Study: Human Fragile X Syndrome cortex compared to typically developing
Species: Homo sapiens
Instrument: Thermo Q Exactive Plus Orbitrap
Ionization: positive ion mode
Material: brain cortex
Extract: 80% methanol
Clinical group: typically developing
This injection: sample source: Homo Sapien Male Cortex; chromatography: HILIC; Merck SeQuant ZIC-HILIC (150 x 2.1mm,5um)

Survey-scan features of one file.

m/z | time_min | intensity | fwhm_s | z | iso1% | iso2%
322.106 | 7.59 | 1.7e5 | 19 | - | - | -
290.182 | 7.59 | 1.3e5 | 25 | - | - | -
271.143 | 7.59 | 9.8e4 | 28 | - | - | -
257.124 | 7.59 | 9.1e4 | 23 | - | - | -
100.022 | 7.59 | 8.9e4 | 25 | - | - | -
747.549 | 7.59 | 8.4e4 | 7 | - | - | -
156.042 | 7.59 | 8.4e4 | 15 | - | - | -
159.157 | 7.59 | 5.7e4 | 10 | - | - | -
83.086 | 7.59 | 5.6e4 | 17 | - | - | -
316.284 | 7.59 | 5.4e4 | 7 | - | - | -
201.016 | 7.59 | 5.1e4 | 9 | - | - | -
217.082 | 7.59 | 4.6e4 | 10 | - | - | -
234.108 | 7.62 | 3.6e5 | 29 | - | - | -
256.090 | 7.62 | 2.4e5 | 26 | - | - | -
351.158 | 7.62 | 2.3e5 | 15 | - | - | -
187.108 | 7.62 | 1.1e5 | 23 | - | - | -
169.058 | 7.62 | 9.9e4 | 19 | - | - | -
387.019 | 7.62 | 6.6e4 | 7 | - | - | -
252.049 | 7.62 | 5.2e4 | 7 | - | - | -
242.054 | 7.62 | 5.2e4 | 20 | - | - | -
76.022 | 7.64 | 1.6e5 | 17 | - | - | -
747.717 | 7.64 | 8.1e4 | 16 | - | - | -
160.043 | 7.64 | 8.0e4 | 13 | - | - | -
105.001 | 7.64 | 8.0e4 | 16 | - | - | -
324.217 | 7.64 | 7.4e4 | 30 | - | - | -
171.096 | 7.64 | 7.1e4 | 23 | - | - | -
236.073 | 7.64 | 6.5e4 | 22 | - | - | -
236.058 | 7.64 | 6.3e4 | 12 | - | - | -
72.045 | 7.64 | 5.1e4 | 10 | - | - | -
249.037 | 7.67 | 2.7e5 | 17 | - | - | -
187.071 | 7.67 | 2.5e5 | 23 | - | - | -
185.053 | 7.67 | 2.2e5 | 20 | - | - | -
248.113 | 7.67 | 2.1e5 | 20 | - | - | -
221.042 | 7.67 | 1.5e5 | 16 | - | - | -
283.101 | 7.67 | 1.2e5 | 20 | - | - | -
309.042 | 7.67 | 1.2e5 | 16 | - | - | -
126.066 | 7.67 | 1.2e5 | 23 | - | - | -
297.117 | 7.67 | 1.2e5 | 15 | - | - | -
235.080 | 7.67 | 1.1e5 | 33 | - | - | -
212.105 | 7.67 | 8.8e4 | 12 | - | - | -
255.095 | 7.67 | 8.3e4 | 20 | - | - | -
215.223 | 7.67 | 8.3e4 | 33 | - | - | -
118.123 | 7.67 | 5.9e4 | 17 | - | - | -
269.111 | 7.67 | 5.6e4 | 7 | - | - | -
115.087 | 7.67 | 5.5e4 | 20 | - | - | -
163.071 | 7.69 | 3.7e5 | 22 | - | - | -
230.186 | 7.69 | 3.2e5 | 22 | - | - | -
246.082 | 7.69 | 8.0e4 | 7 | - | - | -
101.108 | 7.69 | 7.6e4 | 19 | - | - | -
139.050 | 7.69 | 6.3e4 | 22 | - | - | -
123.081 | 7.69 | 4.9e4 | 12 | - | - | -
204.098 | 7.71 | 3.6e5 | 28 | - | - | -
186.087 | 7.71 | 2.0e5 | 23 | - | - | -
212.064 | 7.71 | 1.5e5 | 17 | - | - | -
192.086 | 7.71 | 1.3e5 | 19 | - | - | -
304.086 | 7.71 | 1.2e5 | 14 | - | - | -
205.058 | 7.71 | 9.4e4 | 13 | - | - | -
268.104 | 7.71 | 7.5e4 | 29 | - | - | -
142.086 | 7.71 | 5.9e4 | 23 | - | - | -
183.086 | 7.74 | 4.7e5 | 16 | - | - | -
230.113 | 7.74 | 3.7e5 | 20 | - | - | -
87.092 | 7.74 | 2.3e5 | 72 | - | - | -
165.076 | 7.74 | 2.3e5 | 13 | - | - | -
284.197 | 7.74 | 1.9e5 | 45 | - | - | -
111.044 | 7.74 | 1.8e5 | 22 | - | - | -
287.060 | 7.74 | 1.6e5 | 14 | - | - | -
256.139 | 7.74 | 1.2e5 | 13 | - | - | -
332.117 | 7.74 | 9.3e4 | 14 | - | - | -
95.086 | 7.74 | 5.7e4 | 22 | - | - | -
276.138 | 7.74 | 5.7e4 | 12 | - | - | -
119.086 | 7.76 | 5.5e5 | 23 | - | - | -
233.113 | 7.76 | 4.0e5 | 32 | - | - | -
111.075 | 7.76 | 3.8e5 | 6 | - | - | -
129.055 | 7.76 | 3.1e5 | 20 | - | - | -
228.108 | 7.76 | 3.1e5 | 14 | - | - | -
314.084 | 7.76 | 1.5e5 | 16 | - | - | -
362.101 | 7.76 | 1.2e5 | 22 | - | - | -
212.084 | 7.76 | 1.0e5 | 22 | - | - | -
190.082 | 7.76 | 8.9e4 | 10 | - | - | -
118.082 | 7.76 | 7.9e4 | 23 | - | - | -
183.186 | 7.76 | 7.8e4 | 20 | - | - | -
150.113 | 7.76 | 6.3e4 | 10 | - | - | -
174.076 | 7.79 | 2.5e5 | 16 | - | - | -
229.118 | 7.79 | 1.3e5 | 30 | - | - | -
193.082 | 7.79 | 9.3e4 | 9 | - | - | -
355.171 | 7.79 | 8.9e4 | 12 | - | - | -
159.076 | 7.79 | 8.6e4 | 26 | - | - | -
114.055 | 7.79 | 7.9e4 | 30 | - | - | -
95.061 | 7.81 | 6.2e5 | 7 | - | - | -
210.097 | 7.81 | 5.3e5 | 19 | - | - | -
146.081 | 7.81 | 2.6e5 | 16 | - | - | -
229.079 | 7.81 | 2.1e5 | 17 | - | - | -
308.091 | 7.81 | 2.0e5 | 38 | - | - | -
261.119 | 7.81 | 1.9e5 | 26 | - | - | -
147.065 | 7.81 | 1.8e5 | 16 | - | - | -
175.060 | 7.81 | 1.6e5 | 13 | - | - | -
128.071 | 7.81 | 1.5e5 | 29 | - | - | -
157.097 | 7.81 | 1.2e5 | 14 | - | - | -
269.211 | 7.81 | 1.1e5 | 43 | - | - | -
205.086 | 7.81 | 8.2e4 | 33 | - | - | -
